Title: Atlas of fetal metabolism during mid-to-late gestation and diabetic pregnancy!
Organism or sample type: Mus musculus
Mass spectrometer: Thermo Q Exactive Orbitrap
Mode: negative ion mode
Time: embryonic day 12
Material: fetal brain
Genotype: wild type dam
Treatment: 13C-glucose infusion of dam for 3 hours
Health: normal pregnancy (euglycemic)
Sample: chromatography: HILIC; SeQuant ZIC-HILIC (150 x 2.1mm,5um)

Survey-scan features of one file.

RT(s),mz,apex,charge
507,210.019,1.6e5,-
507,289.993,1.2e5,-
507,654.079,1.1e5,-
507,182.937,9.5e4,-
507,534.061,8.0e4,-
507,515.052,7.3e4,-
507,210.110,7.2e4,-
507,865.113,6.8e4,-
507,533.063,6.4e4,-
507,210.050,5.0e4,-
507,188.018,4.8e4,-
507,279.034,4.3e4,-
507,326.037,4.2e4,-
507,302.994,4.1e4,-
507,102.968,3.8e4,-
507,210.043,3.8e4,-
507,328.043,3.7e4,-
507,247.983,3.4e4,-
507,470.034,3.4e4,-
507,499.039,3.4e4,-
507,157.060,2.2e4,-
510,817.106,2.4e5,1
510,611.087,2.3e5,-
510,613.136,2.0e5,1
510,171.039,1.6e5,-
510,508.058,1.1e5,1
510,253.012,9.4e4,-
510,189.050,7.5e4,-
510,305.542,6.2e4,-
510,305.040,5.1e4,-
510,194.904,4.9e4,-
510,628.053,4.8e4,-
510,490.048,4.2e4,-
510,839.087,3.6e4,-
510,78.965,3.5e4,-
510,178.033,3.5e4,-
510,248.067,3.2e4,-
510,315.048,3.0e4,-
510,306.065,3.0e4,-
510,265.984,2.9e4,-
510,207.049,2.8e4,-
510,616.146,2.6e4,-
510,158.923,2.4e4,-
510,400.053,2.3e4,-
510,371.044,2.2e4,-
510,205.158,1.7e4,-
513,273.037,2.1e5,-
513,149.035,2.1e5,1
513,122.023,1.7e5,-
513,429.030,1.2e5,1
513,773.115,1.0e5,-
513,465.998,9.2e4,1
513,361.016,8.2e4,-
513,253.048,8.1e4,-
513,202.070,6.6e4,-
513,379.026,6.1e4,-
513,606.111,6.0e4,-
513,290.966,4.9e4,-
513,212.506,4.3e4,-
513,447.988,3.4e4,-
513,94.991,3.3e4,-
513,275.043,3.2e4,-
513,182.929,2.6e4,-
513,131.024,2.1e4,-
516,346.054,2.1e5,1
516,562.080,2.0e5,-
516,209.991,9.4e4,-
516,120.028,9.1e4,-
516,703.099,8.7e4,-
516,73.028,8.6e4,-
516,115.049,7.7e4,-
516,182.954,7.7e4,-
516,286.032,7.7e4,-
516,431.036,6.8e4,-
516,404.057,5.9e4,-
516,168.989,5.2e4,-
516,117.004,3.1e4,-
516,448.002,3.0e4,-
516,260.992,2.9e4,-
516,91.029,2.3e4,-
519,219.976,2.0e5,-
519,139.991,1.9e5,-
519,398.128,1.5e5,1
519,139.966,1.3e5,-
519,373.027,1.0e5,-
519,233.076,7.7e4,-
519,140.021,6.1e4,-
519,193.026,5.8e4,-
519,567.037,5.6e4,-
519,139.986,3.0e4,-
519,226.037,3.0e4,-
519,113.023,3.0e4,-
519,170.080,1.6e4,-
522,179.995,1.3e5,-
522,633.082,9.9e4,-
522,167.995,7.8e4,-
522,774.100,7.6e4,-
522,141.007,7.6e4,-
522,514.045,7.3e4,-
522,323.076,6.7e4,-
522,260.087,6.1e4,-
522,223.992,5.6e4,-
522,454.569,5.3e4,-
522,708.056,4.8e4,-
522,172.023,3.6e4,-
522,276.082,3.4e4,-
522,539.146,3.2e4,-
522,120.018,3.0e4,-
522,116.927,3.0e4,-
522,455.572,2.7e4,-
522,240.017,2.5e4,-
522,382.548,2.1e4,-
522,166.064,1.9e4,-
522,246.960,1.8e4,-
525,139.993,2.2e5,-
525,161.992,2.0e5,-
525,444.029,1.8e5,-
525,563.065,1.1e5,-
525,190.034,1.1e5,-
525,340.995,1.0e5,-
525,704.083,1.0e5,-
525,217.987,9.1e4,-
525,351.097,9.0e4,-
525,182.971,8.5e4,-
525,585.048,8.0e4,-
525,139.988,7.1e4,-
525,407.105,6.8e4,-
525,140.015,6.6e4,-
525,180.002,6.1e4,-
525,295.079,6.0e4,-
525,140.033,5.2e4,-
525,262.023,4.9e4,-
525,448.110,4.7e4,-
525,195.968,4.2e4,-
525,201.050,3.8e4,-
525,179.990,2.9e4,-
525,350.047,2.7e4,-
525,108.011,2.3e4,-
525,184.953,2.2e4,-
525,241.958,2.1e4,-
525,278.247,1.9e4,-
529,103.029,2.2e5,-
529,193.034,2.1e5,-
529,140.027,2.0e5,-
529,266.087,1.9e5,-
529,163.023,1.2e5,-
529,219.060,1.0e5,-
529,161.007,1.0e5,-
529,347.038,9.8e4,1
529,246.024,6.4e4,-
529,303.093,5.6e4,-
529,274.139,5.5e4,-
529,139.998,4.8e4,-
529,246.071,4.2e4,-
529,231.026,4.0e4,-
529,100.039,2.1e4,-
529,182.976,1.7e4,-
532,379.005,1.6e5,-
532,400.987,1.3e5,-
532,182.008,1.1e5,-
532,297.954,1.0e5,-
532,248.076,6.1e4,-
532,144.992,5.4e4,-
532,221.058,2.8e4,-
532,167.008,2.4e4,-
535,229.010,1.8e5,1
535,103.002,1.7e5,-
535,259.969,1.6e5,-
535,320.073,9.9e4,-
535,182.934,9.7e4,-
535,138.018,7.4e4,-
535,217.045,7.4e4,-
535,210.006,7.4e4,-
535,284.007,6.3e4,-
535,364.063,5.7e4,-
535,252.037,4.4e4,-
535,252.923,4.4e4,-
535,287.993,3.9e4,-
535,622.066,2.7e4,-
535,94.969,1.8e4,-
535,166.016,1.5e4,-
538,117.008,1.5e5,-
538,433.940,1.5e5,-
538,357.945,1.3e5,-
538,96.958,1.3e5,-
538,122.905,1.1e5,-
538,326.987,1.0e5,-
538,455.922,1.0e5,-
538,194.995,8.9e4,-
538,203.066,8.7e4,-
538,523.996,8.2e4,-
538,553.899,6.5e4,-
538,387.115,6.4e4,-
538,694.916,4.8e4,-
538,253.996,4.6e4,-
538,377.919,4.4e4,-
538,96.981,4.3e4,-
538,280.034,3.2e4,-
538,511.959,2.6e4,-
538,198.016,2.3e4,-
